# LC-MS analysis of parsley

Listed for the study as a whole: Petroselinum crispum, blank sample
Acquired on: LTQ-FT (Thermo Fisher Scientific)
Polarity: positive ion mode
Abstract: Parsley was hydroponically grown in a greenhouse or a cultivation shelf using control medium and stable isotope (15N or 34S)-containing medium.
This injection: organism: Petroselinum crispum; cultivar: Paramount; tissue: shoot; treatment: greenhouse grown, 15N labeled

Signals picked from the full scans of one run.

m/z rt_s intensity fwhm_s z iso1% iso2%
714.4422 5076 1.2e5 19 1 36 11
249.1978 5175 2.0e5 22 1 14 -
301.1067 5186 7.1e5 22 1 14 1
497.3359 5214 1.5e6 27 1 23 2
203.0339 5239 1.2e5 17 1 15 -
271.0961 5241 2.2e6 26 1 13 1
534.2944 5302 1.2e5 22 1 15 10
277.1434 5357 1.2e5 22 1 15 1
352.2481 5449 1.9e5 26 1 19 2
726.4424 5464 1.6e5 20 1 39 8
888.5320 5516 1.5e5 54 1 43 13
698.4461 5707 1.6e6 42 1 34 6
663.4110 5707 2.6e5 36 1 37 7
645.4005 5707 1.9e5 38 1 34 7
710.4473 5751 3.5e5 22 1 33 7
371.2213 5753 6.3e5 24 1 20 2
393.2037 5753 1.7e5 26 1 22 3
738.4303 5875 5.4e5 22 1 37 5
694.4037 5894 8.7e5 20 1 42 5
650.3777 5918 8.9e5 21 1 31 6
506.2544 5930 1.2e5 19 1 28 5
606.3514 5939 1.2e6 21 1 29 8
562.3250 5957 2.2e6 22 1 26 6
583.2558 5959 2.1e5 20 1 18 12
545.3002 5959 1.4e5 22 1 16 10
567.2820 5959 1.3e5 20 1 15 7
938.5645 5959 1.3e5 24 1 52 16
700.4643 5967 2.2e5 34 1 34 8
599.4103 5967 1.7e5 62 1 39 -
518.2989 5979 2.6e6 20 1 19 7
523.2554 5979 3.0e5 20 1 16 7
539.2295 5979 2.6e5 20 1 14 12
501.2736 5979 1.8e5 20 1 15 7
532.3161 5979 1.2e5 20 1 14 10
474.2728 5999 1.6e6 22 1 12 7
479.2292 5999 2.3e5 20 1 14 7
495.2031 5999 1.7e5 18 1 13 -
457.2472 5999 1.6e5 22 1 16 9
794.5060 6007 3.7e5 14 1 41 9
430.2469 6011 9.9e5 12 1 13 7
323.1707 6011 1.2e5 14 1 12 8
451.1769 6011 1.2e5 12 1 13 12
435.2029 6013 1.4e5 14 1 15 10
386.2211 6019 1.1e5 13 1 11 9
618.4289 6027 1.2e5 13 1 19 9
972.5796 6032 1.7e5 13 1 62 17
726.4785 6036 1.2e6 23 1 38 7
794.5064 6040 1.8e5 10 1 44 14
615.4052 6042 3.2e5 44 1 42 -
928.5521 6044 7.0e5 10 1 47 13
738.4806 6054 1.7e5 16 1 43 9
884.5239 6058 2.0e6 12 1 48 12
905.4560 6058 1.9e5 10 1 43 15
618.4287 6064 4.3e5 11 1 31 9
840.4976 6070 4.4e6 11 1 49 15
861.4295 6070 4.8e5 11 1 42 16
452.2439 6074 1.4e5 11 1 28 -
796.4717 6083 8.0e6 11 1 46 14
817.4030 6083 7.6e5 13 1 37 11
779.4487 6083 2.4e5 9 1 40 7
801.4299 6083 2.1e5 13 1 36 12
618.4295 6088 1.9e5 20 1 34 10
794.5071 6090 1.3e5 10 1 42 -
780.5284 6093 2.0e5 12 1 40 13
752.4462 6096 1.4e7 12 1 47 15
773.3768 6096 1.5e6 12 1 43 12
757.4036 6096 6.3e5 12 1 33 5
735.4221 6096 3.5e5 12 1 35 7
755.4482 6096 3.5e5 12 1 19 -
766.4647 6096 1.5e5 12 1 34 8
645.3717 6096 1.4e5 14 1 28 7
643.5894 6102 1.6e5 17 1 30 8
666.6056 6102 1.3e5 17 1 40 9
722.4382 6110 3.0e5 12 1 26 7
708.4197 6112 2.1e7 12 1 46 12
729.3499 6112 2.4e6 12 1 36 10
713.3769 6112 1.2e6 12 1 31 7
691.3960 6112 4.6e5 12 1 24 5
601.3455 6112 3.0e5 12 1 20 8
736.4541 6112 1.2e5 12 1 38 10
666.3882 6120 5.9e5 13 - - -
664.4073 6124 1.4e5 10 1 37 23
664.3937 6125 2.6e7 12 1 45 12
685.3239 6125 3.3e6 12 1 38 12
669.3506 6125 1.8e6 12 1 35 5
678.4119 6125 6.1e5 10 1 26 5
557.3187 6125 5.3e5 10 1 18 5
647.3696 6125 4.0e5 10 1 25 10
692.4278 6125 2.6e5 10 1 23 -
748.4546 6125 1.5e5 10 1 36 9
622.3637 6135 1.0e6 6 - - -
513.2923 6139 9.2e5 10 1 13 5
623.3697 6139 6.2e5 11 1 11 1
648.4015 6139 4.0e5 11 1 27 7
704.4282 6139 3.5e5 10 1 34 9
620.3324 6139 2.8e5 11 1 41 29
690.4131 6139 2.2e5 10 1 29 8
603.3434 6139 2.1e5 13 1 25 8
687.4129 6139 1.6e5 8 1 29 -
620.3673 6141 3.1e7 14 1 41 10
641.2976 6141 3.9e6 13 1 38 13
625.3238 6141 2.7e6 11 1 32 7
634.3852 6141 1.1e6 11 1 19 7
708.4229 6152 1.3e5 12 1 29 -
590.3582 6153 1.5e6 14 1 23 6
582.3006 6153 1.2e6 13 - - -
583.2957 6153 2.5e5 14 1 13 -
576.3112 6153 2.1e5 14 1 46 29
576.3411 6155 2.7e7 14 1 35 6
469.2655 6155 1.0e6 11 1 16 5
660.4013 6155 7.0e5 11 1 24 6
646.3857 6155 4.2e5 10 1 24 9
643.3860 6155 1.8e5 10 1 22 -
629.3705 6155 1.1e5 10 1 25 -
604.3746 6156 7.4e5 11 1 16 6
576.3276 6156 6.7e5 14 1 20 9
597.2548 6156 1.2e5 14 1 25 13
581.2972 6158 3.6e6 14 - - -
597.2711 6158 3.4e6 14 1 32 13
664.3960 6166 2.5e5 11 1 25 8
539.2684 6166 1.8e5 6 - - -
538.2688 6168 1.7e5 19 - - -
560.3474 6171 9.2e5 16 1 11 6
532.3037 6171 5.3e5 13 1 56 -
547.3306 6171 1.2e5 18 - - -
532.3148 6172 2.0e7 13 1 33 7
546.3313 6172 1.7e6 14 1 14 7
616.3737 6172 1.1e6 13 1 20 7
425.2391 6172 6.0e5 11 1 17 4
602.3585 6172 5.6e5 11 1 21 7
537.2705 6174 3.6e6 16 1 20 7
553.2446 6174 2.7e6 13 1 19 12
620.3690 6181 4.5e5 11 1 19 5
491.3160 6182 7.7e5 10 1 28 3
513.2984 6182 3.4e5 10 1 25 -
898.5442 6182 1.7e5 13 1 48 12
529.2727 6182 1.2e5 10 1 30 -
555.3116 6185 1.6e5 10 1 32 7
489.2840 6187 2.0e5 6 - - -
494.2480 6187 2.0e5 4 1 9 10
493.2442 6190 2.2e6 15 1 11 7
509.2182 6190 1.8e6 12 1 12 11
502.3048 6190 1.3e6 15 1 13 7
572.3471 6190 9.3e5 13 1 17 7
516.3208 6190 7.3e5 15 1 11 8
558.3317 6190 4.5e5 12 1 15 8
488.2791 6190 2.7e5 15 - - -
488.3019 6190 1.2e5 6 1 5 64
488.2886 6191 1.3e7 14 1 24 7
381.2127 6191 3.7e5 12 1 14 6
489.2840 6191 2.3e5 9 - - -
494.2435 6191 1.7e5 10 - - -
510.2172 6191 1.2e5 14 - - -
488.2995 6193 1.2e5 15 1 29 65
503.3096 6195 1.3e5 6 - - -
576.3423 6197 4.1e5 13 1 15 7
854.5170 6199 2.1e5 13 1 47 11
617.4201 6208 1.1e6 16 1 39 8
639.4033 6208 1.3e5 16 1 43 8
810.4900 6211 2.0e5 14 1 40 9
444.2625 6213 2.0e6 13 1 13 7
465.1928 6213 2.7e5 11 1 13 10
449.2188 6213 2.3e5 13 1 17 8
445.2630 6213 1.8e5 11 1 7 13
458.2791 6213 1.4e5 13 1 18 8
766.4640 6228 1.6e5 15 1 34 9
599.3943 6235 1.8e5 41 1 60 15
435.2899 6235 1.3e5 23 1 29 6
599.4088 6237 1.1e7 18 1 46 6
615.4052 6237 4.9e5 20 1 38 -
583.4157 6237 2.7e5 18 1 37 8
926.5854 6259 5.3e5 22 1 45 14
505.3308 6265 2.6e6 16 1 31 4
527.3134 6265 9.4e5 18 1 29 4
1031.6403 6265 5.1e5 14 1 66 24
543.2879 6265 3.9e5 14 1 29 6
536.3741 6265 3.4e5 16 1 29 5
1026.6848 6265 2.2e5 14 1 70 27
550.3900 6265 1.7e5 16 1 34 6
583.4154 6279 1.5e5 18 1 27 13
